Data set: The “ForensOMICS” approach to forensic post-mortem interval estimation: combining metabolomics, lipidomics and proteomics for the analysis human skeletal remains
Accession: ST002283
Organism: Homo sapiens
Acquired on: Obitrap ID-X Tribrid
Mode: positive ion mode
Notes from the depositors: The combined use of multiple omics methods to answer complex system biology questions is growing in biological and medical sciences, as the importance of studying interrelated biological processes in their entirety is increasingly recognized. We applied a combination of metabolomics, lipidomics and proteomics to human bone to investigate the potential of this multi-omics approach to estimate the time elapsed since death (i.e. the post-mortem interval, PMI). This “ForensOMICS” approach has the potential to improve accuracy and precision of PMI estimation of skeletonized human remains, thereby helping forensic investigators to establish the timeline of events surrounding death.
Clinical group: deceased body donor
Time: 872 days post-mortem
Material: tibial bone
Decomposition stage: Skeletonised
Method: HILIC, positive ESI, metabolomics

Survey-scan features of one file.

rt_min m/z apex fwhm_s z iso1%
3.50 147.076 4.1e4 3 - -
3.50 283.212 9.0e4 5 - -
3.50 282.144 5.7e4 5 - -
3.50 627.100 4.9e4 18 - -
3.51 302.134 1.8e5 6 - -
3.51 338.195 4.9e4 12 - -
3.51 180.138 4.1e4 4 - -
3.52 543.338 4.1e4 10 - -
3.52 199.107 4.1e4 10 - -
3.53 126.054 5.1e5 3 1 9
3.53 173.460 1.9e5 2 - -
3.53 524.707 7.1e4 9 - -
3.53 278.112 5.8e4 4 - -
3.53 637.113 5.6e4 19 - -
3.53 420.404 5.0e4 14 - -
3.53 343.160 4.0e4 4 - -
3.54 144.981 2.6e5 3 - -
3.54 214.179 2.0e5 6 - -
3.54 728.586 1.2e5 5 - -
3.54 621.767 9.2e4 4 - -
3.54 773.615 7.6e4 5 - -
3.54 822.571 5.0e4 6 - -
3.54 888.108 4.3e4 12 - -
3.54 245.185 3.9e4 5 - -
3.55 835.583 3.0e5 2 - -
3.55 513.887 1.6e5 24 2 35
3.55 756.532 1.4e5 5 - -
3.55 188.164 1.4e5 5 - -
3.55 295.137 1.1e5 5 - -
3.55 924.137 7.9e4 5 - -
3.55 173.462 7.3e4 5 - -
3.55 556.440 7.0e4 7 - -
3.55 533.840 6.9e4 5 - -
3.55 866.095 6.7e4 9 - -
3.55 383.265 6.1e4 5 - -
3.55 757.034 5.4e4 2 - -
3.55 247.143 5.4e4 6 - -
3.55 266.174 5.3e4 10 - -
3.55 859.100 5.0e4 5 - -
3.55 554.392 5.0e4 4 - -
3.55 327.381 5.0e4 40 - -
3.55 492.376 4.4e4 7 - -
3.55 314.170 4.1e4 9 - -
3.55 305.302 4.1e4 6 - -
3.55 583.743 4.0e4 6 - -
3.56 206.102 6.9e4 6 - -
3.56 646.968 6.1e4 5 - -
3.56 138.091 4.6e4 5 - -
3.57 256.128 1.1e5 6 - -
3.57 180.990 9.0e4 5 - -
3.57 633.811 8.4e4 3 - -
3.57 469.861 5.4e4 6 - -
3.57 235.943 5.1e4 3 - -
3.57 315.227 4.7e4 2 - -
3.57 697.438 4.7e4 9 - -
3.57 179.970 4.3e4 2 - -
3.58 187.057 1.0e5 6 - -
3.58 317.009 5.0e4 3 - -
3.58 338.991 4.1e4 3 - -
3.59 116.107 4.9e4 5 - -
3.60 322.200 9.6e4 9 - -
3.61 237.084 4.4e4 5 - -
3.62 139.122 1.3e5 5 - -
3.62 215.175 1.1e5 5 - -
3.62 122.096 1.1e5 5 - -
3.62 246.169 1.0e5 9 - -
3.63 224.127 1.5e5 6 - -
3.63 750.557 7.5e4 5 1 51
3.64 229.118 5.7e4 6 - -
3.64 603.830 5.0e4 4 - -
3.64 506.419 4.3e4 2 - -
3.64 326.253 4.1e4 5 - -
3.66 116.070 2.1e5 2 - -
3.66 205.961 4.4e4 4 - -
3.67 513.816 2.4e5 4 1 12
3.67 563.067 2.0e5 89 - -
3.67 188.127 2.0e5 5 - -
3.67 297.216 1.7e5 4 - -
3.67 573.849 1.4e5 4 - -
3.67 705.010 1.3e5 4 - -
3.67 453.343 1.2e5 6 1 27
3.67 300.155 1.0e5 5 - -
3.67 540.446 9.4e4 5 - -
3.67 349.183 8.5e4 5 - -
3.67 370.280 7.7e4 5 - -
3.67 374.290 7.3e4 5 - -
3.67 257.185 6.4e4 5 - -
3.67 668.982 6.0e4 7 - -
3.67 186.075 5.9e4 8 - -
3.67 230.174 5.4e4 6 - -
3.67 299.170 5.3e4 6 - -
3.67 511.825 5.2e4 8 - -
3.67 332.242 5.1e4 5 - -
3.67 464.430 5.1e4 23 - -
3.67 437.235 5.0e4 8 - -
3.67 512.821 4.8e4 5 - -
3.67 445.789 4.2e4 8 - -
3.67 688.483 4.1e4 5 2 76
3.67 268.128 4.1e4 4 - -
3.67 602.942 4.1e4 20 - -
3.67 553.485 4.0e4 8 - -
3.68 226.068 7.1e4 5 - -
3.69 225.123 4.0e4 6 - -
3.70 322.137 3.9e4 8 - -
3.71 628.880 8.5e4 5 - -
3.72 217.154 9.9e4 5 - -
3.72 254.113 4.8e4 5 - -
3.72 945.649 4.7e4 26 - -
3.73 211.143 3.7e5 6 1 11
3.73 105.069 2.7e5 2 - -
3.73 244.128 5.9e4 5 - -
3.73 252.095 5.7e4 5 - -
3.73 196.105 4.0e4 3 - -
3.73 253.129 4.0e4 6 - -
3.74 157.097 2.0e5 5 - -
3.74 141.065 1.0e5 5 - -
3.74 115.086 6.3e4 5 - -
3.75 201.159 2.2e5 5 - -
3.75 197.128 6.8e4 7 - -
3.75 286.139 4.9e4 5 - -
3.76 410.787 3.9e4 4 - -
3.76 469.799 3.9e4 5 - -
3.76 464.299 3.9e4 10 - -
3.77 122.096 4.5e5 3 1 11
3.77 144.982 2.9e5 91 - -
3.77 469.862 4.6e4 6 - -
3.78 118.065 7.0e4 5 - -
3.78 651.788 4.5e4 24 - -
3.79 494.811 3.6e5 5 1 12
3.79 577.742 2.2e5 9 - -
3.79 202.180 1.7e5 7 - -
3.79 258.206 1.4e5 7 - -
3.79 578.412 1.3e5 2 - -
3.79 453.784 1.2e5 2 - -
3.79 305.156 9.1e4 4 - -
3.79 614.482 7.9e4 4 - -
3.79 492.815 7.7e4 6 - -
3.79 393.209 6.9e4 5 - -
3.79 735.021 6.8e4 13 - -
3.79 512.820 6.6e4 4 - -
3.79 412.236 6.5e4 3 - -
3.79 138.054 5.7e4 3 - -
3.79 564.070 5.0e4 10 - -
3.79 521.771 5.0e4 12 - -
3.79 139.987 4.7e4 10 - -
3.79 208.133 4.6e4 9 - -
3.79 779.047 4.3e4 4 - -
3.79 509.459 4.2e4 7 - -
3.79 844.584 4.0e4 18 - -
3.80 627.435 5.1e4 10 - -
3.80 539.717 4.8e4 15 - -
3.83 184.107 3.0e5 4 - -
3.83 443.311 1.5e5 9 1 29
3.83 369.249 1.4e5 6 - -
3.83 166.097 1.1e5 6 - -
3.83 198.079 1.1e5 3 - -
3.83 186.123 7.3e4 3 - -
3.83 293.243 5.0e4 5 - -
3.83 624.956 4.8e4 30 - -
3.83 866.596 4.7e4 7 - -
3.83 318.226 4.2e4 5 - -
3.83 578.745 4.1e4 16 - -
3.83 186.112 3.9e4 4 - -
3.83 644.407 3.9e4 19 - -
3.85 622.394 4.3e4 23 - -
3.85 637.113 3.9e4 10 - -
3.86 288.252 2.9e5 6 1 17
3.86 231.133 1.1e5 5 - -
3.86 142.122 1.0e5 5 - -
3.86 253.115 6.0e4 6 - -
3.86 339.191 5.5e4 7 - -
3.86 572.932 5.2e4 10 - -
3.86 213.159 4.8e4 9 - -
3.86 201.123 4.8e4 7 - -
3.86 779.047 4.2e4 14 - -
3.88 182.081 8.0e4 8 - -
3.88 180.101 4.8e4 6 - -
3.89 244.128 4.5e4 5 - -
3.90 471.795 1.6e5 6 - -
3.90 173.459 1.5e5 3 - -
3.90 370.208 1.1e5 5 - -
3.90 607.762 8.6e4 13 - -
3.90 506.260 5.4e4 5 - -
3.90 666.129 5.2e4 9 3 157
3.90 373.171 4.9e4 6 - -
3.90 837.088 4.8e4 13 - -
3.90 906.697 4.8e4 10 - -
3.90 754.473 4.6e4 9 - -
3.90 492.376 4.6e4 11 - -
3.90 464.633 4.2e4 12 - -
3.90 271.164 3.9e4 5 - -
3.91 334.221 4.2e4 4 - -
3.92 209.091 4.6e4 5 - -
3.92 229.118 3.9e4 11 - -
3.93 344.242 1.2e5 10 - -
3.93 457.240 6.7e4 5 - -
3.93 218.174 5.2e4 6 - -
3.93 181.097 5.1e4 7 - -
3.93 183.076 4.0e4 5 - -
3.93 123.091 4.0e4 7 - -
